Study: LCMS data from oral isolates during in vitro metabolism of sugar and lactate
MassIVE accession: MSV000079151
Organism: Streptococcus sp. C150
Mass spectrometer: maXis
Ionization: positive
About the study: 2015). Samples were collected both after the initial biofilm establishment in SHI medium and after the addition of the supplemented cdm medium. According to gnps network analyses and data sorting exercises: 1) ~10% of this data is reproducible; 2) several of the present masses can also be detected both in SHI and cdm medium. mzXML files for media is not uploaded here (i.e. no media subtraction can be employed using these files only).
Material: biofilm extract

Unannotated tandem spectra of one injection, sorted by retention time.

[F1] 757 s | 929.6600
> 25 %	172.115, 399.194
5–25 %	116.052, 158.960, 173.117, 174.112, 400.198, 401.189, 402.159, 524.852, 553.456, 554.460, 555.465, 925.773

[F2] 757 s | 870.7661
> 25 %	494.565, 495.566
5–25 %	150.133, 241.005, 306.971, 336.258, 337.094, 363.267, 461.186, 492.582, 494.718, 564.597, 660.330, 859.492

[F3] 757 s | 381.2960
> 25 %	381.296
5–25 %	158.963, 165.124, 172.112, 218.102, 226.949, 257.211, 298.250, 338.217, 339.217, 341.210, 357.223, 373.962, 379.218

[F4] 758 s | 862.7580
> 25 %	332.292, 553.457, 554.458
5–25 %	117.052, 134.999, 172.114, 184.074, 272.980, 325.309, 328.331, 333.294, 555.461, 845.754, 859.307

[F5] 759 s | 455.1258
> 25 %	415.188, 417.185
5–25 %	116.051, 128.145, 171.118, 172.115, 173.131, 266.291, 416.190, 431.324, 452.418, 452.518, 453.416, 453.519

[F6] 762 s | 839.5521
> 25 %	415.188, 416.188, 447.354, 448.356
5–25 %	116.053, 172.115, 184.071, 417.183, 419.184, 449.358, 835.660, 836.662
≤ 5 %	300.141, 656.579

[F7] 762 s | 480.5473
> 25 %	480.548
5–25 %	128.136, 138.130, 200.950, 228.266, 359.254, 437.159, 439.127, 440.323, 441.129, 464.320, 478.339, 478.431, 478.464

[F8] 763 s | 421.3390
> 25 %	421.339
5–25 %	116.052, 172.113, 204.090, 299.995, 310.311, 318.004, 382.074, 400.084
≤ 5 %	254.247, 264.270, 311.311, 401.091, 419.184

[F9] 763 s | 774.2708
> 25 %	172.115, 184.073, 352.105, 455.127, 456.129, 457.124, 774.273
5–25 %	128.144, 156.139, 286.037, 441.132, 458.127, 471.105, 771.471

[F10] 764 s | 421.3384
> 25 %	421.341
5–25 %	116.051, 140.143, 172.114, 254.247, 299.994, 310.308, 318.011, 382.074, 400.087
≤ 5 %	154.085, 204.083, 365.312, 402.076

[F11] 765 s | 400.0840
> 25 %	310.308, 311.306
5–25 %	138.943, 140.033, 184.071, 265.956, 311.362, 312.322, 315.232, 359.009, 379.009, 383.291, 398.204, 398.266

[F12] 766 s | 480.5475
> 25 %	480.551
5–25 %	135.120, 165.982, 172.111, 184.891, 198.184, 204.094, 205.196, 228.266, 242.294, 256.258, 439.135, 478.336, 478.440
